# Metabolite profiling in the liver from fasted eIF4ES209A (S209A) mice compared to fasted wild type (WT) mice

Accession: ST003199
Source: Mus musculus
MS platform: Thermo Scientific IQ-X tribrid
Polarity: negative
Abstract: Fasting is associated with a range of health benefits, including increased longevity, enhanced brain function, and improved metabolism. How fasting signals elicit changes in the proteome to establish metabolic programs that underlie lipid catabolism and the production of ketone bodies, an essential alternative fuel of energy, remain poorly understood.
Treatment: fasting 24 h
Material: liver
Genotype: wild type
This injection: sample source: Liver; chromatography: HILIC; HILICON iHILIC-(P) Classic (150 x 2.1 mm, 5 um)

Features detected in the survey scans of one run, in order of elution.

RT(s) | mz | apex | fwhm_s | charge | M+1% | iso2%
95 | 175.097 | 1.7e5 | 6 | - | - | -
95 | 643.288 | 1.6e5 | 9 | 1 | 32 | 30
95 | 242.140 | 1.6e5 | 6 | - | - | -
95 | 518.243 | 1.6e5 | 7 | - | - | -
95 | 484.274 | 1.5e5 | 7 | - | - | -
95 | 343.213 | 1.5e5 | 9 | - | - | -
95 | 697.481 | 1.5e5 | 9 | - | - | -
95 | 420.229 | 1.3e5 | 7 | - | - | -
95 | 698.487 | 1.2e5 | 7 | - | - | -
95 | 299.223 | 1.1e5 | 7 | - | - | -
95 | 463.306 | 9.2e4 | 7 | - | - | -
95 | 149.108 | 8.8e4 | 6 | - | - | -
95 | 671.465 | 8.5e4 | 9 | 1 | 31 | -
95 | 614.331 | 8.0e4 | 6 | - | - | -
95 | 90.951 | 6.2e4 | 9 | - | - | -
95 | 433.332 | 5.9e4 | 6 | - | - | -
95 | 695.465 | 5.6e4 | 6 | - | - | -
95 | 212.075 | 5.3e4 | 13 | - | - | -
95 | 193.087 | 4.8e4 | 6 | - | - | -
95 | 341.197 | 4.8e4 | 7 | - | - | -
95 | 232.171 | 4.2e4 | 7 | - | - | -
95 | 90.952 | 3.7e4 | 9 | - | - | -
96 | 799.560 | 2.1e5 | 6 | 1 | 43 | -
96 | 213.113 | 1.7e5 | 6 | - | - | -
96 | 309.207 | 1.3e5 | 12 | - | - | -
96 | 823.561 | 9.2e4 | 4 | - | - | -
96 | 93.035 | 8.4e4 | 7 | - | - | -
96 | 542.252 | 7.8e4 | 6 | - | - | -
96 | 664.419 | 6.8e4 | 7 | - | - | -
96 | 403.249 | 6.7e4 | 7 | - | - | -
96 | 303.217 | 5.8e4 | 4 | - | - | -
96 | 520.268 | 4.3e4 | 7 | - | - | -
96 | 297.207 | 3.8e4 | 9 | - | - | -
97 | 242.160 | 2.2e5 | 9 | 2 | 35 | -
97 | 201.150 | 1.4e5 | 6 | - | - | -
97 | 489.322 | 1.4e5 | 10 | 1 | 34 | -
97 | 459.275 | 7.0e4 | 9 | - | - | -
97 | 617.273 | 6.4e4 | 6 | - | - | -
99 | 485.682 | 2.1e5 | 12 | 2 | 44 | -
99 | 127.076 | 1.6e5 | 7 | - | - | -
99 | 226.891 | 1.5e5 | 4 | - | - | -
99 | 585.304 | 1.5e5 | 9 | - | - | -
99 | 474.689 | 1.3e5 | 10 | 2 | 43 | -
99 | 256.639 | 1.2e5 | 9 | - | - | -
99 | 222.119 | 1.2e5 | 6 | - | - | -
99 | 251.610 | 1.2e5 | 7 | 2 | 35 | -
99 | 488.705 | 5.5e4 | 7 | - | - | -
99 | 504.227 | 5.5e4 | 7 | - | - | -
99 | 128.070 | 5.0e4 | 6 | - | - | -
99 | 90.010 | 4.6e4 | 14 | - | - | -
99 | 445.244 | 4.5e4 | 7 | - | - | -
99 | 122.072 | 4.4e4 | 12 | - | - | -
99 | 357.681 | 3.5e4 | 7 | - | - | -
100 | 184.098 | 2.1e5 | 7 | - | - | -
100 | 142.602 | 2.1e5 | 6 | - | - | -
100 | 364.188 | 1.6e5 | 10 | - | - | -
100 | 475.697 | 1.4e5 | 7 | 2 | 44 | -
100 | 499.268 | 8.2e4 | 11 | - | - | -
100 | 972.370 | 6.9e4 | 9 | - | - | -
100 | 320.151 | 6.0e4 | 6 | - | - | -
100 | 297.171 | 4.9e4 | 17 | - | - | -
100 | 675.338 | 4.3e4 | 7 | - | - | -
100 | 209.990 | 4.3e4 | 6 | - | - | -
100 | 415.233 | 4.0e4 | 10 | - | - | -
100 | 211.098 | 3.7e4 | 10 | - | - | -
102 | 186.059 | 2.1e5 | 6 | - | - | -
102 | 473.682 | 1.9e5 | 11 | 2 | 63 | -
102 | 199.007 | 1.6e5 | 6 | - | - | -
102 | 461.682 | 1.5e5 | 11 | 2 | 42 | -
102 | 390.171 | 1.5e5 | 7 | - | - | -
102 | 228.124 | 1.2e5 | 7 | - | - | -
102 | 289.166 | 7.6e4 | 6 | - | - | -
102 | 235.117 | 4.1e4 | 7 | - | - | -
102 | 256.155 | 3.7e4 | 6 | - | - | -
103 | 208.065 | 1.3e5 | 6 | - | - | -
103 | 593.335 | 1.0e5 | 9 | 1 | 49 | -
103 | 209.093 | 8.6e4 | 6 | - | - | -
103 | 199.097 | 8.4e4 | 11 | - | - | -
103 | 137.024 | 7.5e4 | 6 | - | - | -
103 | 263.131 | 6.9e4 | 9 | - | - | -
103 | 448.270 | 6.8e4 | 7 | - | - | -
103 | 276.127 | 6.1e4 | 6 | - | - | -
103 | 173.082 | 5.8e4 | 22 | - | - | -
103 | 209.448 | 3.5e4 | 6 | - | - | -
105 | 149.061 | 2.0e5 | 6 | - | - | -
105 | 314.173 | 1.5e5 | 9 | - | - | -
105 | 329.197 | 1.4e5 | 6 | - | - | -
105 | 763.560 | 1.3e5 | 9 | 1 | 45 | -
105 | 309.280 | 1.1e5 | 6 | - | - | -
105 | 116.035 | 9.3e4 | 10 | - | - | -
105 | 280.156 | 9.2e4 | 6 | - | - | -
105 | 134.895 | 9.2e4 | 47 | - | - | -
105 | 333.207 | 7.4e4 | 6 | - | - | -
105 | 241.108 | 6.3e4 | 10 | - | - | -
105 | 110.025 | 5.8e4 | 32 | - | - | -
105 | 316.167 | 5.7e4 | 6 | - | - | -
105 | 342.135 | 4.2e4 | 9 | - | - | -
105 | 309.171 | 4.2e4 | 26 | - | - | -
106 | 515.252 | 2.1e5 | 7 | - | - | -
106 | 242.140 | 2.0e5 | 7 | - | - | -
106 | 483.275 | 1.9e5 | 7 | - | - | -
106 | 461.291 | 1.9e5 | 7 | - | - | -
106 | 389.270 | 1.9e5 | 6 | - | - | -
106 | 295.156 | 1.7e5 | 7 | - | - | -
106 | 498.262 | 1.6e5 | 7 | - | - | -
106 | 463.306 | 1.6e5 | 7 | - | - | -
106 | 128.821 | 1.6e5 | 7 | - | - | -
106 | 466.294 | 1.5e5 | 6 | - | - | -
106 | 189.113 | 1.4e5 | 6 | - | - | -
106 | 369.228 | 1.3e5 | 6 | - | - | -
106 | 993.584 | 1.3e5 | 6 | - | - | -
106 | 447.311 | 1.2e5 | 6 | - | - | -
106 | 128.824 | 1.2e5 | 7 | - | - | -
106 | 151.040 | 1.2e5 | 9 | - | - | -
106 | 528.264 | 1.2e5 | 9 | - | - | -
106 | 203.092 | 1.1e5 | 7 | - | - | -
106 | 388.213 | 1.1e5 | 6 | - | - | -
106 | 154.087 | 1.1e5 | 32 | - | - | -
106 | 995.604 | 1.1e5 | 9 | 1 | 48 | -
106 | 331.191 | 1.1e5 | 7 | - | - | -
106 | 436.283 | 1.0e5 | 6 | - | - | -
106 | 164.095 | 1.0e5 | 6 | - | - | -
106 | 157.051 | 9.0e4 | 46 | - | - | -
106 | 331.142 | 8.9e4 | 10 | - | - | -
106 | 725.372 | 8.7e4 | 7 | - | - | -
106 | 455.281 | 7.6e4 | 7 | - | - | -
106 | 661.275 | 7.6e4 | 7 | - | - | -
106 | 661.359 | 7.1e4 | 7 | - | - | -
106 | 503.301 | 6.9e4 | 27 | - | - | -
106 | 536.267 | 6.8e4 | 6 | - | - | -
106 | 119.035 | 6.7e4 | 53 | - | - | -
106 | 173.045 | 5.3e4 | 45 | - | - | -
106 | 323.223 | 4.9e4 | 9 | - | - | -
106 | 661.323 | 4.9e4 | 9 | - | - | -
106 | 961.624 | 4.7e4 | 7 | - | - | -
106 | 96.009 | 4.6e4 | 50 | - | - | -
106 | 375.181 | 4.6e4 | 12 | - | - | -
106 | 185.045 | 4.5e4 | 42 | - | - | -
106 | 199.061 | 4.3e4 | 29 | - | - | -
106 | 308.187 | 4.2e4 | 20 | - | - | -
107 | 343.665 | 1.8e5 | 7 | 2 | 38 | -
107 | 113.061 | 1.6e5 | 6 | - | - | -
107 | 499.307 | 1.5e5 | 7 | - | - | -
107 | 334.133 | 1.5e5 | 6 | - | - | -
107 | 275.150 | 1.3e5 | 6 | - | - | -
107 | 187.061 | 1.1e5 | 6 | - | - | -
107 | 238.108 | 1.1e5 | 30 | - | - | -
107 | 434.291 | 9.9e4 | 7 | - | - | -
107 | 243.124 | 9.7e4 | 7 | - | - | -
107 | 401.218 | 9.4e4 | 9 | - | - | -
107 | 598.372 | 9.2e4 | 6 | - | - | -
107 | 247.112 | 9.1e4 | 6 | - | - | -
107 | 304.676 | 8.9e4 | 7 | - | - | -
107 | 155.071 | 8.5e4 | 9 | - | - | -
107 | 317.640 | 8.4e4 | 6 | - | - | -
107 | 508.258 | 8.1e4 | 7 | - | - | -
107 | 301.217 | 7.7e4 | 10 | - | - | -
107 | 474.262 | 7.6e4 | 7 | - | - | -
107 | 360.239 | 6.8e4 | 6 | - | - | -
107 | 612.386 | 6.7e4 | 6 | - | - | -
107 | 312.132 | 6.4e4 | 7 | - | - | -
107 | 161.046 | 6.2e4 | 57 | - | - | -
107 | 111.045 | 5.5e4 | 14 | - | - | -
107 | 155.035 | 3.7e4 | 40 | - | - | -
109 | 975.641 | 1.9e5 | 7 | - | - | -
109 | 85.066 | 1.5e5 | 6 | - | - | -
109 | 507.252 | 1.0e5 | 7 | - | - | -
109 | 307.166 | 1.0e5 | 10 | - | - | -
109 | 578.257 | 6.3e4 | 6 | - | - | -
109 | 240.124 | 5.8e4 | 7 | - | - | -
109 | 139.076 | 5.4e4 | 26 | - | - | -
109 | 588.330 | 4.4e4 | 6 | - | - | -
109 | 201.077 | 4.2e4 | 23 | - | - | -
109 | 663.338 | 4.0e4 | 11 | - | - | -
110 | 522.356 | 2.1e5 | 9 | 1 | 30 | -
110 | 305.763 | 2.0e5 | 7 | - | - | -
110 | 450.262 | 2.0e5 | 9 | 1 | 30 | -
110 | 235.859 | 1.9e5 | 9 | - | - | -
110 | 301.767 | 1.9e5 | 7 | - | - | -
110 | 237.857 | 1.9e5 | 9 | - | - | -
110 | 585.331 | 1.4e5 | 9 | - | - | -
110 | 568.361 | 1.4e5 | 9 | 1 | 45 | -
110 | 316.726 | 1.3e5 | 7 | - | - | -
110 | 140.084 | 1.3e5 | 6 | - | - | -
110 | 294.800 | 1.2e5 | 7 | - | - | -
110 | 292.802 | 1.1e5 | 7 | - | - | -
110 | 483.252 | 1.1e5 | 9 | - | - | -
110 | 971.610 | 9.7e4 | 7 | - | - | -
110 | 207.865 | 9.6e4 | 7 | - | - | -
110 | 492.309 | 8.3e4 | 6 | - | - | -
110 | 973.625 | 7.7e4 | 6 | - | - | -
110 | 257.147 | 7.6e4 | 7 | - | - | -
110 | 135.045 | 7.4e4 | 7 | - | - | -
110 | 484.257 | 7.2e4 | 7 | - | - | -
110 | 403.662 | 6.4e4 | 7 | - | - | -
110 | 131.928 | 5.6e4 | 10 | - | - | -
110 | 296.798 | 5.5e4 | 7 | - | - | -
110 | 307.761 | 5.0e4 | 6 | - | - | -
112 | 461.266 | 2.0e5 | 9 | 1 | 29 | -
112 | 563.346 | 1.9e5 | 9 | - | - | -
